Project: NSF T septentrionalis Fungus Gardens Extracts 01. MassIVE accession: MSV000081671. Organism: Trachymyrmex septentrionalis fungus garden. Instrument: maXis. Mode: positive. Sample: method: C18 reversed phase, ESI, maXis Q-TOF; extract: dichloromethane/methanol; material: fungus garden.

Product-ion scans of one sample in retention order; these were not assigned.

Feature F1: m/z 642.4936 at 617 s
184.065	230
193.048	215
202.070	999
211.060	379
213.079	297
214.076	128
229.070	656
243.175	123
268.188	226
278.251	123
281.139	156
283.163	125
296.185	549
314.194	371
332.207	131
398.329	356
399.334	296
426.316	161
444.324	354
450.482	140
556.453	172
640.901	136

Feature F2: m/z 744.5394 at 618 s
191.178	33
219.068	35
231.173	33
234.147	42
251.091	54
253.111	61
270.139	35
297.209	33
308.147	46
309.148	67
343.219	35
453.383	38
467.297	35
491.372	46
555.251	36
632.407	79
684.517	59
688.603	43
741.597	35
741.746	36
742.514	104
744.538	999

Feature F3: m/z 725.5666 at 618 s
215.178	124
220.129	95
229.167	74
230.111	74
234.147	74
237.076	94
248.129	223
249.134	182
252.156	83
262.151	74
280.155	130
294.133	999
294.201	74
295.151	105
308.150	188
310.172	74
312.140	77
350.202	94
391.284	75
477.341	105
480.333	125
554.435	90

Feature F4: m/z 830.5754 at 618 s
288.152	18
295.123	23
297.136	29
306.170	28
307.179	14
316.154	17
334.165	68
335.167	30
336.173	12
352.176	86
353.180	30
491.376	17
492.376	14
573.332	13
658.423	21
719.460	14
768.538	25
769.547	20
770.556	152
771.556	69
828.560	101
830.574	999

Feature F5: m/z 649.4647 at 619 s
195.063	29
211.059	41
213.078	78
214.079	23
215.086	22
243.205	16
263.129	17
282.275	17
365.196	18
425.219	39
477.323	37
491.333	18
535.322	83
536.330	20
537.336	204
538.339	33
538.379	19
589.447	35
590.448	25
628.541	17
647.450	277
649.464	999

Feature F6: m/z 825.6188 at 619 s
242.152	52
260.165	51
286.147	48
288.160	121
306.170	172
316.156	136
332.151	106
334.165	999
335.170	219
352.175	846
353.175	177
370.187	52
473.305	48
529.367	80
566.343	41
770.551	45

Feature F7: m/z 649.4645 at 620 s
193.046	20
211.058	30
213.075	81
214.073	25
280.259	18
294.142	34
320.219	19
350.154	24
425.212	49
426.211	23
477.323	58
535.327	70
536.322	59
536.376	22
537.341	211
538.340	94
539.349	20
589.450	82
590.451	31
647.450	264
647.608	22
649.465	999

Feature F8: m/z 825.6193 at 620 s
260.163	167
265.130	46
270.148	47
288.160	155
306.171	130
307.170	45
316.153	175
332.151	41
334.164	999
335.170	175
352.175	942
353.182	196
473.308	66
474.312	41
530.365	73

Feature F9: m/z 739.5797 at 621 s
216.135	51
244.137	61
262.143	58
272.127	64
280.154	75
288.124	77
290.139	234
306.135	185
308.149	999
309.154	172
324.142	45

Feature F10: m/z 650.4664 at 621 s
195.066	156
213.078	628
214.084	162
231.083	112
266.175	122
296.261	87
305.174	78
423.204	90
425.205	102
477.316	248
478.332	181
535.321	353
536.324	166
537.338	557
538.338	147
589.440	627
590.452	213
591.451	69
647.447	836
648.452	631
648.640	83
650.466	999

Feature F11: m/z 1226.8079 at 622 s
188.080	58
225.029	73
259.169	999
260.173	248
277.162	55
288.197	77
299.058	67
429.078	52
447.116	90
590.255	58
673.349	87
708.338	53
848.918	54
858.495	52
858.541	56
895.449	80
896.463	102
899.603	67
1007.581	53
1063.645	93
1080.660	62
1198.737	81

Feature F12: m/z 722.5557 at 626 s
191.164	66
216.140	82
218.156	58
234.149	95
244.136	183
251.090	295
262.145	305
263.137	55
266.136	113
271.249	62
277.176	65
280.155	252
290.144	218
308.149	999
309.152	59
324.148	83
326.156	74
393.209	84
505.324	56
551.326	65
608.388	58
720.543	87

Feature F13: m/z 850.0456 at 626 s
203.142	76
222.151	72
223.190	74
256.214	77
265.255	80
299.058	108
324.283	73
341.015	116
355.067	192
356.071	141
357.067	71
359.024	177
367.217	76
371.102	108
429.094	181
468.368	68
788.624	87
808.009	999
808.996	191
846.635	226
847.563	209
847.653	267

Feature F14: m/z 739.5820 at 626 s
216.136	73
234.150	78
244.133	125
248.126	44
251.093	68
262.141	173
280.150	99
288.124	63
290.138	224
306.135	57
308.149	999
309.153	136
326.157	88
575.430	45
737.476	670

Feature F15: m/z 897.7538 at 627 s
233.170	304
353.279	188
540.246	188
551.273	192
559.465	287
601.518	342
603.552	242
604.542	190
613.484	342
615.502	999
616.504	687
617.520	210
623.246	190
744.545	292
745.544	500
746.533	263
879.741	312
894.741	269
895.575	217
895.682	220
895.738	636
897.758	771

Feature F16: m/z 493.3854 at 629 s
269.135	157
270.138	101
381.260	999
382.261	137
493.385	479

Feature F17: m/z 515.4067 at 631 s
483.382	849
484.388	294
485.397	42
515.406	999

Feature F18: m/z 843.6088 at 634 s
203.182	83
217.103	279
221.188	57
227.185	56
247.097	85
276.239	56
339.100	69
343.343	67
378.155	59
395.168	78
450.223	57
650.477	64
761.584	101
762.590	71
783.587	384
783.650	70
784.594	213
785.591	115
839.532	56
840.656	63
841.633	75
843.605	999

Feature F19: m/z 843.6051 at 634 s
217.103	157
218.105	58
291.088	46
305.154	48
306.136	52
337.091	46
339.112	52
363.164	65
425.177	44
436.274	51
538.358	57
565.271	55
589.481	43
731.472	42
761.602	126
762.607	112
783.587	215
784.585	121
785.594	51
824.687	46
841.592	51
843.604	999

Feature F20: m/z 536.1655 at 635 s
221.093	71
223.060	90
225.045	159
226.038	68
227.035	67
233.189	63
241.096	72
281.051	340
281.294	56
282.048	101
282.278	174
299.063	999
300.065	274
301.056	94
326.964	131
341.015	85
344.971	156
345.977	74
359.028	174
415.035	142
416.034	73
478.495	90

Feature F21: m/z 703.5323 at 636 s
177.087	511
178.091	254
193.119	418
209.153	122
249.141	105
265.178	999
266.176	88
293.217	78
308.222	87
337.232	580
338.237	184
391.201	85
408.194	77
409.291	91
419.259	80
425.325	280
497.376	200
548.395	76
550.405	130
595.399	88
701.484	82
701.556	97

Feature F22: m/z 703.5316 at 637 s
175.165	60
177.089	529
178.088	96
193.119	337
194.126	67
237.136	58
265.179	990
286.008	58
337.238	999
338.233	123
354.265	61
355.082	69
396.206	64
425.316	202
482.272	68
497.380	130
550.389	101
594.400	163
639.620	67
687.527	72
701.549	160
703.522	64

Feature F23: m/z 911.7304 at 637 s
205.193	250
333.241	258
338.274	264
339.287	324
434.301	276
578.520	328
597.488	376
599.509	999
601.523	366
602.514	230
613.480	597
614.489	278
617.514	410
771.599	464
783.613	508
784.597	252
823.637	809
824.653	582
879.737	320
893.717	619
894.721	671
907.762	300

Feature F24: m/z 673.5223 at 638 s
177.089	826
178.092	115
193.120	719
194.118	53
265.175	654
266.173	60
337.234	999
338.233	148
353.265	132
355.242	44
425.325	179
497.383	183
498.387	75
673.524	51

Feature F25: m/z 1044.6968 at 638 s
216.132	39
223.061	39
267.111	48
335.226	53
353.220	42
388.158	39
432.199	44
433.207	84
434.196	52
439.217	44
450.213	51
451.215	68
488.271	40
567.305	52
594.212	48
678.413	47
683.017	43
741.424	43
790.602	42
873.615	41
1042.679	93
1044.699	999

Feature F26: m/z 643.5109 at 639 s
177.089	853
178.093	99
191.102	59
193.118	744
194.123	136
209.150	79
265.176	130
266.179	61
337.233	999
338.236	81
339.242	56
353.267	66
365.196	110
403.231	45
497.377	405
498.380	135
499.376	50

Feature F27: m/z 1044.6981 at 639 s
233.175	52
271.239	56
293.173	71
369.312	51
377.185	64
431.212	55
435.214	55
437.177	56
506.279	58
507.284	82
535.350	56
643.329	55
651.442	56
686.067	51
763.338	63
783.604	57
872.600	58
984.714	104
1041.745	97
1042.680	81
1042.777	54
1044.694	999

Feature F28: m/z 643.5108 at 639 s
177.089	999
178.089	134
193.119	704
194.118	61
209.152	54
265.179	94
337.234	895
338.237	213
353.263	59
355.244	91
365.196	60
497.380	370
498.383	302

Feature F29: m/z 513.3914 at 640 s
214.155	73
216.087	59
226.084	97
315.047	102
333.268	86
343.261	54
383.144	68
391.978	68
433.997	58
438.343	226
440.338	70
451.347	120
456.374	83
464.392	57
466.343	139
481.364	999
481.433	71
482.360	224
483.378	141
489.878	92
497.359	78
510.488	55

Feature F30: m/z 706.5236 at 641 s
177.084	48
206.082	52
260.121	52
289.206	52
311.238	54
362.189	106
390.187	98
395.327	50
408.203	83
437.349	48
453.310	66
482.261	80
492.343	64
548.389	62
550.420	69
551.328	75
594.404	349
595.393	183
608.439	49
703.446	75
703.530	50
706.527	999

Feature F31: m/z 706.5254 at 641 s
215.151	44
306.130	55
316.186	36
317.195	44
337.241	34
362.199	53
372.251	41
376.245	37
423.359	33
432.309	35
448.362	37
474.314	39
475.335	34
479.354	61
482.990	48
492.325	45
520.328	43
550.403	60
594.400	261
595.391	72
704.701	36
706.527	999

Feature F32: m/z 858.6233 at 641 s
191.142	69
229.129	67
231.210	59
247.098	89
251.130	59
265.103	108
275.086	63
291.085	62
293.098	141
309.097	61
310.094	80
311.111	999
312.117	170
367.162	88
386.193	72
429.261	59
437.338	66
503.245	82
599.497	104
855.753	79
856.597	86
856.737	116

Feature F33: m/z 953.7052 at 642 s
342.174	127
360.186	102
361.179	68
378.193	81
386.163	70
388.176	191
389.187	65
404.174	161
406.185	999
407.188	281
408.190	111
424.206	76
462.248	130
462.297	72
463.250	139
480.254	83
592.385	102
603.534	89
615.506	68
935.722	79
950.607	94
951.624	89

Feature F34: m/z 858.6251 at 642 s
247.094	176
265.115	130
281.101	97
291.086	87
293.102	306
309.103	131
311.111	999
312.115	292
319.174	90
321.134	83
329.118	95
353.115	98
367.170	172
385.186	129
563.485	140
599.517	114
600.543	83
676.656	87
855.605	86
855.740	176
856.597	123
856.730	83

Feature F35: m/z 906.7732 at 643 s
261.217	385
279.226	318
445.322	327
520.246	358
574.495	654
577.511	999
578.522	576
589.487	463
593.272	534
594.269	698
599.499	636
625.269	950
626.273	914
627.268	612
783.611	483
816.514	323
847.639	656
886.558	423
902.545	723
903.558	685
904.546	645
904.608	600

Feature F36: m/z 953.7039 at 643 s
308.156	88
342.168	102
360.182	84
370.167	96
371.176	96
386.166	84
388.176	208
404.177	147
406.187	999
407.192	195
408.198	100
462.252	178
563.231	405
564.227	136
574.369	91
592.385	83
603.540	86
675.366	119
731.411	106
950.625	82
951.574	110
953.707	157

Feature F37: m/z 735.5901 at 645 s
233.136	106
279.133	329
280.138	60
298.185	61
391.157	100
391.257	999
392.260	324
393.264	161
409.274	247
493.414	103
521.392	233
522.411	130
539.397	212
540.399	121
624.466	87
651.528	168
652.530	215
653.524	103
671.540	64
732.415	59
733.463	93
735.583	340

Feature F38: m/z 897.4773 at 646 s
204.928	50
205.117	43
219.178	80
307.218	54
339.287	76
401.380	54
415.195	43
457.184	58
471.240	82
563.226	999
564.226	316
565.236	89
615.495	46
619.289	825
620.307	256
621.304	68
675.349	474
676.357	359
677.387	48
712.280	61
731.413	68
767.342	48

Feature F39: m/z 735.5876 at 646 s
223.147	52
231.132	45
233.148	47
234.113	52
251.134	47
279.137	55
280.133	43
333.284	51
348.263	52
391.260	999
392.261	174
409.270	251
410.272	77
521.394	442
522.386	54
522.424	60
523.407	48
539.403	81
623.451	100
651.533	208
732.421	149
735.589	144

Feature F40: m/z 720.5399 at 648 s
209.154	59
250.103	62
275.196	92
280.157	89
309.128	107
372.255	71
377.248	66
384.160	63
397.267	93
452.298	149
453.303	104
478.275	68
496.286	83
548.397	147
564.424	276
565.437	238
607.375	57
608.414	335
609.416	138
704.454	60
717.558	68
720.542	999

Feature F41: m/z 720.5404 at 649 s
221.151	51
241.190	46
245.232	49
251.084	52
278.144	50
280.149	47
359.186	53
409.262	58
436.266	100
452.297	146
453.300	73
496.286	224
497.293	61
548.396	159
564.425	220
607.403	44
608.415	488
609.417	212
610.418	70
660.520	65
717.541	53
720.538	999

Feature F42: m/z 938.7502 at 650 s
463.358	219
600.501	331
615.497	229
625.517	223
626.520	190
637.473	201
655.485	272
695.482	308
697.535	224
698.540	211
767.604	229
768.614	205
797.613	323
798.665	192
807.611	356
808.606	307
849.660	813
850.666	999
851.653	303
919.738	727
920.732	411
938.759	949

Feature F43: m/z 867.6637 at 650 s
344.148	42
360.144	121
362.158	424
363.162	49
378.152	41
380.170	246
381.176	44
418.225	44
436.233	113
533.258	109
592.268	326
593.275	999
594.277	101

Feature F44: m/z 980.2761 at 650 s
221.087	227
225.045	148
227.040	127
239.091	375
240.094	218
281.054	343
283.055	125
299.062	851
300.059	117
341.020	197
344.969	113
355.068	970
356.078	234
359.025	656
360.029	182
415.038	278
416.041	193
429.091	999
430.084	282
503.110	225
505.118	132
977.665	122

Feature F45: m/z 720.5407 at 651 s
194.114	23
203.182	25
278.138	28
324.141	41
345.213	22
372.264	35
384.164	31
436.266	79
452.295	35
496.290	180
502.413	22
548.391	125
549.393	28
564.430	32
566.405	34
608.415	467
609.414	145
610.421	35
717.567	28
718.526	38
718.600	32
720.542	999

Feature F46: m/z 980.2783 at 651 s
221.086	174
225.042	440
226.039	174
239.093	315
281.048	343
299.061	999
300.067	117
301.064	126
341.021	147
342.016	202
355.069	866
356.067	345
359.031	403
360.029	190
415.032	383
416.032	220
429.088	899
429.190	101
430.093	211
431.087	122
490.040	158
503.103	190

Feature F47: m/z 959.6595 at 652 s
185.137	100
201.141	104
277.221	148
278.127	126
278.210	116
295.248	101
311.129	99
339.104	158
340.106	269
406.841	96
407.185	101
413.183	118
554.071	105
565.405	123
615.494	310
618.497	106
619.316	105
683.271	104
955.693	91
956.634	354
957.639	491
959.664	999

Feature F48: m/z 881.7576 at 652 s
547.231	172
548.238	45
599.502	47
606.246	111
607.255	999
608.255	112
857.569	45
877.599	43
879.734	61
881.763	84

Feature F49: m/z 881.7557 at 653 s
547.233	144
593.274	63
599.503	47
606.246	124
607.255	999
608.258	169
867.534	46
878.606	54
881.760	77

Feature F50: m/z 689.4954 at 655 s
200.034	23
222.051	37
223.134	23
239.056	95
239.088	41
240.056	33
241.064	33
251.132	35
252.135	26
291.121	24
328.228	19
381.321	22
455.419	19
465.252	37
577.374	353
578.374	130
578.526	30
579.380	54
580.402	25
585.480	20
660.533	19
689.497	999

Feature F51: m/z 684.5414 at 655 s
193.052	77
195.069	82
196.078	55
205.156	50
211.059	42
221.045	470
223.050	60
239.055	999
240.057	121
241.067	79
251.130	45
257.065	133
295.117	120
296.116	43
345.203	54
426.240	42
447.247	41
453.294	41
500.723	42
578.388	58

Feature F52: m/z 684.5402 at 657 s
168.035	43
195.064	196
211.060	45
221.045	760
222.048	100
223.063	134
239.055	999
240.059	60
240.101	47
241.071	406
241.101	59
242.071	67
242.094	48
257.067	185
285.004	50
295.114	100
297.133	202
313.129	72
420.336	45
437.327	55
618.547	79
623.184	55

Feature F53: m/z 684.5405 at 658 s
180.069	45
193.055	118
195.065	89
197.079	56
221.047	457
223.061	276
224.068	81
239.055	572
240.056	81
241.070	999
257.071	135
259.078	65
295.120	178
297.129	64
313.140	65
426.258	41
662.599	55
681.528	61

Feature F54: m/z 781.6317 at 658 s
218.119	173
218.161	102
244.135	191
245.136	95
246.148	525
247.151	159
275.116	104
290.140	999
291.143	153
300.118	90
308.150	246
316.116	357
318.132	285
334.127	106
336.145	976
337.148	279
392.205	112
393.248	124
494.400	84
556.327	90
622.482	98
781.632	218

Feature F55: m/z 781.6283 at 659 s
169.052	159
237.137	94
244.135	272
246.150	717
273.128	85
290.137	999
291.140	269
292.157	181
308.151	163
316.115	193
318.134	460
319.130	152
336.143	999
337.148	241
338.151	89
352.160	85
391.265	168
392.208	203
503.365	95
625.474	88
721.589	85
781.621	89

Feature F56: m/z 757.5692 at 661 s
221.090	21
246.157	23
277.114	36
297.246	29
299.065	31
311.122	35
316.197	24
319.173	24
336.233	23
337.240	30
433.242	28
472.349	21
487.394	27
555.380	27
573.274	28
607.459	24
627.374	24
645.442	124
647.456	23
728.676	22
755.567	45
757.570	999

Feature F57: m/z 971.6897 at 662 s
177.084	86
207.156	82
337.226	98
361.192	81
369.132	110
396.199	109
452.257	95
458.274	82
465.245	99
560.321	151
564.364	94
654.481	85
661.232	88
703.485	83
783.604	220
889.710	95
911.659	131
912.711	96
968.716	124
969.657	128
969.722	268
971.692	999

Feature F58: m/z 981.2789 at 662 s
221.091	208
225.044	307
239.095	423
240.097	277
241.096	310
281.048	258
299.059	975
300.060	254
341.023	221
355.070	999
356.067	598
359.030	935
360.028	253
415.043	380
416.035	297
429.089	858
430.084	307
431.084	190
475.002	196
503.120	183
504.111	213
977.663	338

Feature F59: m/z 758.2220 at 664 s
184.074	340
225.042	533
239.095	520
240.099	283
281.052	412
283.048	180
299.060	999
300.062	371
301.065	130
341.015	238
342.020	261
343.017	183
345.977	120
355.069	645
359.026	682
360.025	474
415.037	634
416.038	362
418.981	170
429.097	315
713.997	122
755.546	138

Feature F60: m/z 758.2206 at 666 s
221.085	140
225.044	224
239.094	300
281.051	346
282.052	102
285.008	96
299.061	999
300.060	295
301.057	134
341.019	312
342.014	100
344.975	114
355.069	392
356.071	179
359.028	705
360.030	278
361.026	136
415.036	490
416.036	255
417.030	84
429.088	272
430.091	124
